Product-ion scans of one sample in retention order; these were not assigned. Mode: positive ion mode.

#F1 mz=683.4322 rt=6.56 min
683.4321 100
345.1974 13
521.1436 9
346.3350 9
348.1085 9
144.9276 8
214.9736 8
680.4538 8
378.9189 8
326.0078 8

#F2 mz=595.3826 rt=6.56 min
595.3776 100
252.8767 31
200.9507 25
592.5869 12
184.8879 12
312.3333 12
478.1638 10
226.9604 9
261.1054 9
437.1915 8

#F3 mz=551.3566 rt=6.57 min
551.3561 100
326.2758 19
223.0920 12
548.4946 12
137.0091 11
91.0467 11
269.1955 11
256.2675 10
291.1194 10
188.0646 9

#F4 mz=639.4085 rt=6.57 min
639.4102 100
200.9509 23
158.9623 10
226.9525 8
90.9814 7
283.2812 7
310.9220 6
360.3220 6
504.8931 6
360.3449 6

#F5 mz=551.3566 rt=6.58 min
551.3554 100
226.1195 9
533.1959 9
345.2347 9
151.1328 8
235.1654 7
531.4819 7
315.1882 7
212.2477 6
381.0844 6

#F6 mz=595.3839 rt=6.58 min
595.3826 100
190.9199 28
252.8802 26
311.2961 20
509.2770 17
185.8866 13
184.8868 12
437.3070 12
352.9151 9
226.9513 9

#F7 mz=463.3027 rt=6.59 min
463.3053 100
461.2154 11
251.0907 10
395.3026 9
460.3624 9
329.2142 8
337.1668 8
459.3642 8
140.0760 8
163.9048 8

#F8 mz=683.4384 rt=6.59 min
683.4355 100
140.0703 15
200.9488 14
226.9579 12
422.8891 9
227.0806 8
338.3462 7
344.1246 7
656.2034 7
391.2231 7

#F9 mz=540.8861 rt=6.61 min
200.9512 100
366.8964 13
184.8901 8
294.8684 7
311.2946 7
351.2215 6
140.9557 6
224.8806 5
528.3267 5
139.1046 5

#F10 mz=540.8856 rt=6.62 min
200.9510 100
336.9256 15
283.2590 14
256.2665 14
311.2933 12
528.4766 10
237.1566 9
312.3016 9
385.0906 9
504.8364 8

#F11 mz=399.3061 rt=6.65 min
128.9536 100
311.3024 79
83.0604 61
285.0778 58
184.8875 56
80.9493 54
161.1281 52
315.1635 45
247.1729 44
397.2995 39

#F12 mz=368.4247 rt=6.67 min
368.4260 100
184.8906 14
324.3264 7
94.0810 7
165.0884 5
252.8681 5
173.1313 4
309.2068 4
264.0011 4

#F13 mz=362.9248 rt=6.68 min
90.9759 100
226.9496 38
158.9623 35
360.3278 19
361.2127 16
307.1268 13
344.1836 12
279.0989 11
306.1776 11
361.3141 11

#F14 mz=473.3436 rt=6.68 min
473.3449 100
200.9532 70
90.9775 21
184.8879 11
245.1948 10
158.9657 9
136.0079 9
186.8856 8
250.1756 8
135.0053 7

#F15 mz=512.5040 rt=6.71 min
256.2630 100
283.2637 96
512.5063 54
284.2695 29
257.2646 14
274.2770 10

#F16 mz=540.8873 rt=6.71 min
200.9510 100
256.2649 28
284.2948 14
102.0906 13
226.9568 10
90.9755 9
285.2917 9
158.9623 9
311.2922 9
312.3034 6

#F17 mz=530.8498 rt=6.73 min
90.9755 100
158.9634 55
283.2731 55
457.4401 28
91.0488 27
256.2614 27
182.8926 24
328.8908 23
159.1099 22
226.9611 21

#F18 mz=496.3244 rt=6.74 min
158.9629 100
90.9759 93
226.9492 68
496.3271 47
493.2410 12
361.1873 11
226.8742 8
435.3221 8
83.0603 7
453.2561 6

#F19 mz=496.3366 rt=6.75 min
158.9625 100
90.9761 61
226.9560 14
360.3359 13
161.0157 12
270.3341 10
240.2742 10
192.0800 9
494.3188 9
324.1203 8

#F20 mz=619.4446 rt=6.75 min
540.0067 100
619.4358 93
393.9730 42
557.1558 32
455.9892 30
415.9790 24
477.9778 23
353.9591 21
558.0072 21
331.9538 20

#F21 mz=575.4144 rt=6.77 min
575.4111 100
200.9499 23
437.2712 9
310.9238 7
267.1617 6
371.1638 6
572.3403 6
573.4400 6
254.8987 6
216.9241 5

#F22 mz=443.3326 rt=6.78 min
443.3333 100
197.0786 11
441.3099 8
128.9555 6
385.3055 5
90.9760 5
225.1366 5
150.1322 5
375.1466 5
377.2437 5

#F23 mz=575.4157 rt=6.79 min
575.4128 100
200.9568 14
235.0398 9
90.9762 9
408.3235 8
282.9154 7
573.2401 7
298.2497 7
376.3656 7
378.9086 7

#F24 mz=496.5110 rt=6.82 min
90.9760 100
158.9633 46
83.0602 34
226.9516 30
212.2363 19
311.3005 18
240.2692 9
271.0448 9
494.3296 7
209.9493 7

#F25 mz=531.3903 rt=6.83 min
531.3853 100
283.2660 49
90.9778 24
302.8575 12
284.2615 11
158.9637 10
200.9499 10
283.3160 8
245.2663 8
528.4676 8

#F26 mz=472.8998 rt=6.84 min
200.9533 100
471.3287 44
219.1337 7
125.0032 7
184.8920 6
132.9657 6
411.2891 6
133.9812 5
134.0177 5
375.2746 5

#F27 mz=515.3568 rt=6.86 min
256.2611 100
283.2631 68
513.5045 44
512.5023 42
515.3497 35
284.2631 19
257.2654 11
228.2339 10
315.1959 8
184.8848 8

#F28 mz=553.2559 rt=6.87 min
553.2565 100
419.1831 11
551.6206 7
550.6316 6
226.9487 4
90.9757 4
357.1440 3
158.9632 3
420.1918 3
551.6581 2

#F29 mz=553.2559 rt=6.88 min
553.2559 100
550.6272 10
419.1864 6
551.6372 5
283.2634 5
311.2990 4
156.9904 4
351.2246 3
184.8891 3
438.2693 3

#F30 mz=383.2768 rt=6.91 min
383.2756 100
250.1795 15
222.1485 13
119.0853 10
186.8904 9
268.2572 9
340.3559 9
261.1800 9
329.2450 8
337.2798 8

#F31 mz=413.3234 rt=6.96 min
413.3262 100
373.1591 14
352.4310 12
107.9679 10
148.9828 10
208.9008 10
80.9466 9
322.1375 9
323.2725 9
119.0891 8

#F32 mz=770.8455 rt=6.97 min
226.9505 100
362.9248 22
158.9617 13
437.1929 7
430.9163 6
378.9088 6
294.9420 6
228.9503 5
227.9604 4

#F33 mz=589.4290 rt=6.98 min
589.4310 100
252.8741 25
250.1787 19
320.8573 17
184.8925 15
250.8812 14
302.8453 9
230.1308 9
88.0747 8
158.9600 7

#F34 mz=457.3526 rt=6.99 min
457.3502 100
184.8866 22
168.1474 9
227.2250 6
135.0827 5
191.1813 5
320.8667 5
255.0485 5
415.2714 5
133.0630 4

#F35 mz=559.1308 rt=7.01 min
559.1312 100
311.2911 16
90.9768 14
226.9482 13
283.2663 12
158.9611 10
216.9223 8
357.1412 6
357.0613 5
80.9474 5

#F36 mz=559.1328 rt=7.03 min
559.1336 100
311.2925 19
301.2129 14
226.9498 9
312.3018 7
357.1532 6
80.9481 5
158.9625 5
501.3558 4
358.0610 4

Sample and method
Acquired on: maXis
Extract: methanol
Medium: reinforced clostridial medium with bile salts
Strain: Coprobacillus sp. 8_2_54BFAA
Time: 72 h anaerobic incubation
Method: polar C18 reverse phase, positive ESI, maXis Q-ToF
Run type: medium control
Dataset: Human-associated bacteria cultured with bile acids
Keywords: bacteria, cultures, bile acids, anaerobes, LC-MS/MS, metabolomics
